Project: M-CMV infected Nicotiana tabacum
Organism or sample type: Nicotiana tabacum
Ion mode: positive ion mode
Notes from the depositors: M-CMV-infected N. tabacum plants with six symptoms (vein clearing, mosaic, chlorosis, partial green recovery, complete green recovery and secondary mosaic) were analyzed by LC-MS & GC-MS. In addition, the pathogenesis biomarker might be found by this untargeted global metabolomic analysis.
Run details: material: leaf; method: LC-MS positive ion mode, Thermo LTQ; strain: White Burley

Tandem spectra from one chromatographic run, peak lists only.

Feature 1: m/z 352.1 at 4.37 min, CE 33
STRONG:
172.9
MEDIUM:
334.8 334.0
WEAK:
333.1 129.0 319.2

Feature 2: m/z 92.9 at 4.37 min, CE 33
STRONG:
92.9 60.9
WEAK:
74.7

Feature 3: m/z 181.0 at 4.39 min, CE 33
STRONG:
134.0 133.0 163.0 135.0
MEDIUM:
132.0 149.0 162.0
WEAK:
160.8 148.2 164.0

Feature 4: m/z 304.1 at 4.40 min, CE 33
STRONG:
286.9
MEDIUM:
199.1 285.4
WEAK:
269.3

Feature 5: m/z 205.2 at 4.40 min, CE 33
STRONG:
187.1 186.0 170.1
MEDIUM:
169.2 148.9 188.0
WEAK:
172.9

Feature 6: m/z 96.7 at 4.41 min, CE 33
STRONG:
95.9 96.9

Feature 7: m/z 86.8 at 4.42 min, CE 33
STRONG:
87.0
WEAK:
68.9

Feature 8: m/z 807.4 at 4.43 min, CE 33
STRONG:
645.4 775.5 613.6
MEDIUM:
684.5 522.4
WEAK:
612.9 492.3 652.4 643.5

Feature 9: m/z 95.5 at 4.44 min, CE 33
STRONG:
95.9 94.9

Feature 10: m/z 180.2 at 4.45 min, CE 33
STRONG:
133.9 133.0 163.0
MEDIUM:
135.0 132.0 162.3 161.1
WEAK:
151.0 148.1 98.0 147.1 180.1

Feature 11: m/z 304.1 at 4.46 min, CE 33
STRONG:
286.8
MEDIUM:
199.2 285.2
WEAK:
111.0

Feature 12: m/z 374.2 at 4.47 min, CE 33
STRONG:
356.9
MEDIUM:
253.1 234.9 328.2 339.2
WEAK:
338.6

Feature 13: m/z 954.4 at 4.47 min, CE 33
STRONG:
792.4
MEDIUM:
639.5 831.4 627.4 669.4 760.4 922.5
WEAK:
774.6

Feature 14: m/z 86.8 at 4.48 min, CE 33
STRONG:
86.9
WEAK:
68.9

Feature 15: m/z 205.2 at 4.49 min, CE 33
STRONG:
187.0 186.0
MEDIUM:
170.1 169.1 149.0 188.0
WEAK:
173.0

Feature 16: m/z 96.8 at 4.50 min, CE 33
STRONG:
95.9 96.9

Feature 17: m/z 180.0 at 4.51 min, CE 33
STRONG:
163.0 133.0 134.0 132.1
MEDIUM:
162.2 135.1 161.0 151.0
WEAK:
148.0 147.0 180.1 152.0

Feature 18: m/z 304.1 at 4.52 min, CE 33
STRONG:
286.8
MEDIUM:
199.2 285.3
WEAK:
198.5

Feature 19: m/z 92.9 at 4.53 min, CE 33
STRONG:
92.9
MEDIUM:
60.9
WEAK:
74.9 72.1

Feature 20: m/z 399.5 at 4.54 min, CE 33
STRONG:
260.1
MEDIUM:
261.2
WEAK:
259.1 381.3

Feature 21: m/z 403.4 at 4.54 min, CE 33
STRONG:
385.3 234.2 357.3 359.3
MEDIUM:
386.3 313.3 190.1 358.3 356.6 384.3 216.1 235.1 208.1
WEAK:
339.3 360.4 233.3 314.3

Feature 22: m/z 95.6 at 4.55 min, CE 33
STRONG:
95.9 94.9

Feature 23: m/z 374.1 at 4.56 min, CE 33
STRONG:
357.1
MEDIUM:
235.1 339.0 253.2

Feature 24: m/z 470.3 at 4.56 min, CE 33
STRONG:
453.4

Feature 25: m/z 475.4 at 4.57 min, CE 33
STRONG:
457.4 431.3 347.3 331.2
MEDIUM:
387.1 429.5 405.2 428.3 432.2 430.2 414.1 456.5 447.3 458.3 417.5 438.3 442.8 317.0 328.2 348.1 419.2 388.9 325.2 259.4 439.8 409.3 455.3
WEAK:
459.6

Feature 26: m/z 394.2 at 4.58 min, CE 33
STRONG:
209.1 377.2
MEDIUM:
376.6 191.0

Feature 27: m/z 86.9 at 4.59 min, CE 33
STRONG:
86.9
WEAK:
68.9

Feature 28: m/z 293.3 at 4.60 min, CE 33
STRONG:
219.0
MEDIUM:
220.2 275.3 217.2

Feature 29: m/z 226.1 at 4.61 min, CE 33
STRONG:
209.1

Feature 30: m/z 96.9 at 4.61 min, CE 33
STRONG:
97.0 95.9

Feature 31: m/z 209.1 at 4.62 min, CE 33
STRONG:
134.0 133.1
MEDIUM:
135.0

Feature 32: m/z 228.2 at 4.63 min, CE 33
STRONG:
210.1
MEDIUM:
211.2

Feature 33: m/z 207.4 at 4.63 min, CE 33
STRONG:
133.0 134.0
MEDIUM:
132.0
WEAK:
135.0 179.1

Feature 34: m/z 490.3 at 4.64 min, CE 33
STRONG:
473.4

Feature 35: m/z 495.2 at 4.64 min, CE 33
STRONG:
477.4 327.3 420.4 476.4 449.3 458.8
MEDIUM:
462.3 328.3 478.5 448.1 255.3 451.5 269.2 450.3 326.1 421.3 402.6 315.2 286.8 317.1 474.4 463.3 444.6 397.2 271.5 329.2 394.6 432.4

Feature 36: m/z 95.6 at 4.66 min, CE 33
STRONG:
95.8
WEAK:
67.0

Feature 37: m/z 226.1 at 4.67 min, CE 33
STRONG:
209.1
MEDIUM:
208.4 207.1 159.0
WEAK:
193.2

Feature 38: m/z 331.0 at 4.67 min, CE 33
STRONG:
313.3 314.2 312.2
MEDIUM:
257.4 295.3 298.2 285.3 299.3 209.0 267.3
WEAK:
253.2 284.2 263.1 269.2 163.3 302.4 294.5 255.2 303.3 122.0 271.2 281.0 270.3 225.3 289.3 194.1 287.3 268.2

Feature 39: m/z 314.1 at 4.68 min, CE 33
STRONG:
192.0 135.0 134.0 193.1
MEDIUM:
133.0
WEAK:
282.2 194.1 281.2

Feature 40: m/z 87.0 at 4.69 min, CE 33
STRONG:
86.9
WEAK:
68.9

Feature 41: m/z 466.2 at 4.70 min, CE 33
STRONG:
295.1 258.9
MEDIUM:
241.1 137.1 277.0 269.2 223.1 448.2 293.9
WEAK:
287.3 251.1 334.1 288.2 447.3 150.0 233.1 449.2 161.1

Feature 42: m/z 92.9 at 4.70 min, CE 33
STRONG:
93.0
MEDIUM:
60.8
WEAK:
75.0 73.9

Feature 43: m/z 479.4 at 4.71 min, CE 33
STRONG:
275.2 317.2 423.3 299.1
MEDIUM:
261.1 318.3 424.2 245.2 276.3 460.4 257.1 300.2
WEAK:
203.2 359.3 461.5 262.0

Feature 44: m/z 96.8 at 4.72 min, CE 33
STRONG:
95.9 96.9

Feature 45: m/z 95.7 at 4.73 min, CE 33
STRONG:
96.0 94.9

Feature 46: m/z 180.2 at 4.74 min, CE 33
STRONG:
134.0 133.0 163.0
MEDIUM:
134.9 131.9 162.2 161.0
WEAK:
151.0 148.0

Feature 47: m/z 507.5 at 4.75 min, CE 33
STRONG:
327.4
MEDIUM:
329.3 489.4 328.4 203.1 460.5 461.5 309.3
WEAK:
490.5 330.4

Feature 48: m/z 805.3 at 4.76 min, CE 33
STRONG:
643.3 773.6 611.5
MEDIUM:
772.6 610.8
WEAK:
771.5 490.6 487.5 737.5

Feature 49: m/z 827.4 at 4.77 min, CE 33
STRONG:
795.6
MEDIUM:
796.5
WEAK:
794.7 541.3 793.5

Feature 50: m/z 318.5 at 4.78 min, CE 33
STRONG:
256.3
MEDIUM:
257.3 300.4
WEAK:
301.4

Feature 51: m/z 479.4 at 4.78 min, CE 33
STRONG:
275.2 317.3 423.3 245.2 257.2
MEDIUM:
318.3 359.2 276.3 424.3 461.5
WEAK:
299.2 258.3 460.4 261.3 360.3 246.2 171.1
